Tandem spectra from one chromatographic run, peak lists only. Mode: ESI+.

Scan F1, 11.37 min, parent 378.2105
medium	113.0451, 114.9435, 123.0281, 157.0532, 248.1230, 315.1046, 318.0847, 337.2468, 341.9625, 349.0048
large	99.0569, 343.1225, 360.2789, 361.2159

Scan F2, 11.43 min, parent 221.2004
small	109.0341, 132.9649, 135.0416, 136.1053, 150.1046, 193.0904, 203.9200
medium	161.0139, 163.0885, 165.1069, 175.1148, 179.2164, 189.0734
large	203.1296

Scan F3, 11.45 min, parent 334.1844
medium	97.0598, 98.9918, 109.0438, 111.0741, 113.0270, 115.0875, 123.0845, 148.9907, 167.0566, 171.1020, 316.3540
large	101.0064, 168.9663, 317.2210

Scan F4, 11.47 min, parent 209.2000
small	124.1197, 151.0921, 152.1401, 153.1416, 163.0647, 192.2266
medium	149.0911, 167.0622
large	191.1464

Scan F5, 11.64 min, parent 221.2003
small	109.1136, 113.0554, 147.1154, 162.0205, 175.0907, 177.1188, 180.0096, 185.2173, 204.1595
medium	161.0589, 163.0729, 179.1690, 193.1143
large	203.0602

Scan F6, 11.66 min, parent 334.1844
small	157.1109
medium	97.0052, 99.0021, 101.0861, 109.0581, 111.0432, 113.1444, 115.0236, 149.0454, 167.1868, 169.1175, 171.1086, 316.2665
large	317.1845

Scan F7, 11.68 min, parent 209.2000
small	121.1539, 135.0243, 151.1097, 163.1131, 173.1592, 182.1236
medium	149.0715, 167.1387
large	191.0943

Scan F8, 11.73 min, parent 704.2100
medium	223.0676, 357.1335, 371.0239, 373.0363, 429.1045, 430.0907, 431.0428, 445.0361, 446.0854, 668.2500, 686.5363, 695.2487
large	447.0670, 669.1361

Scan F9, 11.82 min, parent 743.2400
small	309.1513, 467.2607
medium	311.3256, 613.0314, 655.4471, 658.3798, 682.7801, 683.5400, 684.6907, 685.3941, 699.2513, 724.8902, 726.5931
large	725.5775

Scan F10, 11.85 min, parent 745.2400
small	439.3552, 559.3512, 617.3514, 656.4022, 660.2269, 687.2538, 709.3502, 725.8333
medium	615.5292, 685.2997, 686.5037, 726.9310, 728.5352
large	727.5582

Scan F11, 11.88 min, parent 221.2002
small	109.1233, 113.1305, 123.1206, 124.9996, 161.0737, 165.0545, 170.9712, 179.0183, 204.1743
medium	163.1310, 175.0696, 193.1471
large	203.1645

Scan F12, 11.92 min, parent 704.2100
medium	223.0304, 371.2384, 373.1297, 431.0678, 445.1913, 446.3587, 619.3847, 644.5485, 685.5071, 687.4147
large	447.2284, 669.2543, 686.5159, 695.3764

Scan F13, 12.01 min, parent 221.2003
small	113.0220, 123.0398, 133.0909, 135.1212, 147.0619, 161.1917, 162.0279, 185.1973, 193.2393
medium	163.1466, 165.0780, 175.1853, 179.1755
large	203.1606

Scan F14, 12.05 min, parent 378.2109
medium	96.0990, 123.0795, 190.1459, 209.2564, 221.9204, 280.3182, 316.2210, 348.7723, 351.7961, 360.1285, 360.2172, 360.2845
large	97.0646, 99.0439

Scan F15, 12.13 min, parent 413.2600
small	267.0505, 281.1713, 283.1064, 302.0962, 313.1020, 325.2122, 339.1658, 353.1302, 355.1918, 377.3015, 396.1824
medium	395.2478
large	301.1217, 413.2565

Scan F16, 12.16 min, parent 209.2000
small	97.0849, 123.1036, 125.1626, 135.1331, 139.0357, 151.1636, 152.1927, 153.0208, 173.1730, 181.1233
medium	148.9801, 167.0558, 182.1891
large	191.0139

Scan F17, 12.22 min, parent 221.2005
small	111.1094, 123.0863, 125.0000, 135.0376, 147.1113, 161.0394, 162.0027, 165.0554, 204.1408
medium	163.0907, 175.1252, 179.1179, 193.0479
large	203.1230

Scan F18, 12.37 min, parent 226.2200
small	122.1630, 154.0272, 168.0682, 169.0827, 180.1877, 198.0934
medium	86.0974, 100.0409, 141.1565, 150.1151, 208.1790, 209.0338
large	166.0737, 167.0999

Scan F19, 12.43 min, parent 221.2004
small	85.0612, 125.0219, 133.0677, 139.0180, 150.1177, 161.9362, 164.1055, 165.1563, 177.0741, 179.0376
medium	161.0566, 175.2242, 193.1471
large	203.0829

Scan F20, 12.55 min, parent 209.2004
small	111.1344, 139.1529, 149.9888, 151.0530, 153.1307, 163.1293, 172.9279, 177.0587, 181.0615, 192.1521
medium	149.0074, 167.1001, 182.1849
large	191.0534

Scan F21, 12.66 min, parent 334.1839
medium	96.9720, 98.9971, 101.0324, 109.0006, 111.1117, 112.9819, 115.0719, 141.1374, 149.0634, 169.1189, 171.0302, 299.2132, 316.2343
large	317.1541

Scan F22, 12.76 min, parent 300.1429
small	222.1915, 225.1177, 226.0869, 237.1920, 240.1149, 240.9586, 242.0321, 255.2729, 258.2700, 264.2735, 265.2421, 268.2575
medium	282.1945
large	283.2854

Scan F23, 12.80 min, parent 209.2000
small	100.0722, 135.0438, 139.0624, 151.0511, 153.1821, 163.0110, 177.0623, 181.0431, 191.9663
medium	148.9314, 152.0645, 167.0226, 182.1973
large	191.0627

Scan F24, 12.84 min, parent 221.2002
small	113.0665, 120.9933, 133.0875, 136.1723, 161.9954, 165.0492, 177.1266, 193.1581, 204.1611
medium	161.1052, 163.1051, 175.1676, 179.1288
large	203.1124

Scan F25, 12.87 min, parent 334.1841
medium	97.0534, 100.9627, 109.0151, 110.9796, 112.9884, 114.9586, 122.9729, 149.0616, 167.0025, 169.0518, 171.0175, 299.1959
large	316.1863, 317.1052

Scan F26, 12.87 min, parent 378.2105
medium	91.9596, 135.9160, 167.1467, 237.8580, 302.0637
large	97.0644, 99.0437, 113.0593, 123.0798, 131.0707, 141.0897, 248.8692, 360.2221

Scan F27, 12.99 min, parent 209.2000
small	113.1270, 123.0099, 135.1039, 139.0427, 151.0570, 152.1022, 153.1194, 163.1213, 173.0586, 177.1761
medium	148.9561, 167.0961, 182.1309
large	191.0633

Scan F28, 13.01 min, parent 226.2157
small	127.1564, 141.0464, 150.1169, 154.2007, 155.1090, 168.1206, 169.0358, 180.1874, 209.2252
medium	86.0627, 100.0579, 208.1143
large	166.0209, 167.0931

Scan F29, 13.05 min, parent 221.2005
small	121.0192, 123.1312, 133.1211, 161.9877, 165.0130, 177.1166, 180.1594, 185.0028, 193.1078
medium	161.0672, 163.0703, 175.0393, 179.0835
large	203.0788

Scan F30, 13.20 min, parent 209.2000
small	113.0247, 121.0461, 123.0532, 139.0581, 151.1077, 152.1630, 163.1597, 166.0773, 177.0759, 181.2139, 182.1840
medium	167.0692
large	149.0212, 191.1160

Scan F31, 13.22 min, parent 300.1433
small	111.0706, 123.1249, 135.9136, 199.1288, 215.1298, 216.1546, 242.2660, 263.2645, 264.1913, 265.1479, 268.2317, 269.2193, 270.8433
large	283.3442

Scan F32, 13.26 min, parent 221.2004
small	113.0402, 123.0548, 137.1510, 148.9854, 176.1791, 177.1844, 180.0984, 189.1891, 193.1270, 204.0375
medium	161.0678, 165.0703, 179.0504
large	203.2103

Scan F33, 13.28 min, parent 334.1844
medium	96.9869, 98.9747, 101.0937, 109.0603, 111.0431, 112.9492, 115.0964, 141.0412, 148.9413, 166.9610, 168.9758, 171.0847
large	316.1870, 317.0911

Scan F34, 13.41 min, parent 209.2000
small	113.1451, 123.0545, 135.1062, 139.1007, 151.0594, 152.1851, 153.1816, 163.1814, 177.0631, 191.9675
medium	148.9726, 167.1601, 182.1597
large	191.0855

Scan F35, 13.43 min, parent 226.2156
small	122.0489, 127.1265, 128.0936, 140.1071, 141.0967, 168.0199, 169.1818
medium	86.1072, 100.1391, 150.1404, 208.1550, 209.1640
large	166.1789, 167.1142

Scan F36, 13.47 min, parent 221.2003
small	122.1462, 123.0196, 136.1704, 147.0423, 161.1016, 165.1065, 177.1557, 185.1852, 193.1713, 204.2438
medium	163.1210, 175.1193, 179.1118
large	203.1003

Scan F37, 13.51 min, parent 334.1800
small	99.1094
medium	97.0288, 101.0137, 108.9938, 113.0851, 115.0078, 149.0321, 157.0468, 167.1337, 169.0721, 171.0025, 299.2646, 316.2361
large	317.2097

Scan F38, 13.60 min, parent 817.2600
small	309.3173, 385.1755, 499.4248, 645.3492, 687.5192, 735.3903, 756.6116, 757.5604, 759.1230, 781.5867, 787.6332
medium	798.9871
large	799.7382, 800.8113

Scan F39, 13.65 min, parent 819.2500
medium	313.1279, 501.3392, 559.2476, 629.3433, 631.5372, 689.4919, 756.3036, 757.6583, 761.2087, 775.5047
large	734.1830, 759.4370, 800.9323, 801.8391

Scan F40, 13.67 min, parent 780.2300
small	283.0988, 433.2295, 504.2476, 720.1520, 743.0533, 763.6017
medium	373.1837, 431.1619, 505.0779, 506.1767, 507.1929, 721.6739, 744.5125
large	745.3102

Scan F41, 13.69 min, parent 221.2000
small	109.0319, 124.9943, 151.1665, 159.1303, 162.0368, 164.1554, 165.1811, 175.1781, 179.1398, 180.0609, 204.0956
medium	161.0301, 163.0844
large	203.0963

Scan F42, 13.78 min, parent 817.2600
small	385.3547, 505.2938, 547.3425, 585.4047, 597.4191, 687.4363, 735.2358, 758.2159, 759.2699, 773.8528
medium	732.2990, 757.3736, 800.6525
large	799.5793

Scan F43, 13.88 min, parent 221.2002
small	95.0921, 111.0823, 113.1464, 133.1377, 136.0940, 137.1360, 141.1041, 149.1912, 175.1660, 185.8514, 193.2163
medium	161.1425, 163.1750
large	203.1120

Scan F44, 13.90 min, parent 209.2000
small	113.1013, 121.1077, 123.0565, 139.0224, 147.0595, 152.1685, 153.1197, 165.0945, 173.1580, 192.1747
medium	149.0674, 151.0325, 167.0580
large	191.0576

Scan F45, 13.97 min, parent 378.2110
medium	108.8830, 119.9259, 137.9796, 141.0905, 179.7974, 213.9778, 274.1805, 287.1945, 313.3541, 317.7092, 360.1091
large	99.0438, 113.0593, 115.0751

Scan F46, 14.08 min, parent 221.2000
small	123.0491, 125.1443, 147.0301, 161.9866, 164.2078, 175.8782, 177.0818, 193.0428, 203.7703
medium	161.0186, 165.1865, 175.1726, 179.1606
large	203.1197

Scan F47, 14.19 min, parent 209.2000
small	111.0735, 113.0609, 133.1296, 135.0340, 151.1883, 152.1590, 153.1826, 163.2039, 173.1369, 192.2064
medium	139.1465, 149.0600
large	167.0728, 191.0845

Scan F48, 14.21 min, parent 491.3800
small	263.1967, 361.2229, 371.1360, 417.3382, 432.3695, 433.3365, 456.2701
medium	403.2345, 431.1895, 455.2417, 474.2880, 482.7992, 483.4357
large	473.4126

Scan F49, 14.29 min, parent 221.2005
small	113.1227, 121.0971, 123.0979, 159.1631, 162.1833, 165.1920, 177.2017, 179.9431, 185.1396, 193.1833
medium	161.1479, 175.1689, 179.0426
large	203.2211

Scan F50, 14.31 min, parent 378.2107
small	101.0864, 122.9926, 139.0205, 141.0641, 195.0868
medium	97.0412, 98.9777, 110.9924, 112.9787, 114.9936, 317.9682, 343.1852
large	360.3309, 361.2656

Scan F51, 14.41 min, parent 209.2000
small	100.1377, 121.0346, 123.0162, 139.1085, 147.0786, 152.1910, 153.1097, 163.1022, 181.2038, 191.9859
medium	151.1522, 167.0648
large	149.0412, 191.0794

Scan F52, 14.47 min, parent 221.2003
small	109.0102, 125.0869, 136.0466, 147.0688, 165.1811, 177.2219, 204.1207, 217.0888
medium	137.0927, 161.0274, 163.0835, 175.1454, 179.1688
large	203.0808

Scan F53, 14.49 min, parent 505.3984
large	133.0864, 155.1033, 206.8726, 214.0552, 294.0000, 329.2496, 357.1840, 357.8497, 369.1991, 391.2433

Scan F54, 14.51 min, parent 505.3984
small	329.2250, 370.8353, 375.2718, 420.0754, 446.1347, 461.2045, 462.3050, 469.2297, 470.3270
medium	445.0392, 447.2280, 488.2452
large	487.2205, 496.9517

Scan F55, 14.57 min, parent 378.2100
medium	156.0441, 169.9905, 170.0010, 173.1253, 174.9460, 183.1016, 202.1344, 219.1725, 340.1581, 360.2286
large	99.0438, 123.0801, 141.0903, 337.2602

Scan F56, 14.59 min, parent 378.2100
small	99.0695, 115.0943, 319.8579
medium	101.0748, 111.0164, 113.0548, 141.1609, 157.0759, 293.2277, 317.7202, 318.3600, 342.1485
large	360.3474, 361.1895

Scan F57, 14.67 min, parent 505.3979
small	265.2354, 385.2598, 405.2822, 417.4915, 420.2024, 421.2406, 431.1347, 446.1544, 469.3998
medium	445.1950, 447.3047, 488.2884
large	487.2764, 497.0567

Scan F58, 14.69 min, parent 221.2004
small	109.0155, 110.9628, 125.0878, 136.0683, 137.0293, 149.0984, 150.9921, 179.1266
medium	161.0694, 163.0605, 175.1367, 193.0995, 204.0874
large	203.2267

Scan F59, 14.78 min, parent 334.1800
medium	99.0717, 109.0906, 113.0115, 115.0445, 148.9790, 157.0394, 167.0933, 169.0303, 171.0845, 299.0994, 316.2522
large	97.0434, 101.0257, 317.2184

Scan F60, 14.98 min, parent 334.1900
medium	96.9670, 100.9749, 108.9656, 112.9883, 115.0608, 123.0516, 148.9194, 167.0414, 169.0827, 171.1610, 204.0825, 299.1399
large	316.2125, 317.2346

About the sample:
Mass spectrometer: LTQ Velos ETD
Run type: blank
Method: LC-MS/MS lipidomics positive mode
Project: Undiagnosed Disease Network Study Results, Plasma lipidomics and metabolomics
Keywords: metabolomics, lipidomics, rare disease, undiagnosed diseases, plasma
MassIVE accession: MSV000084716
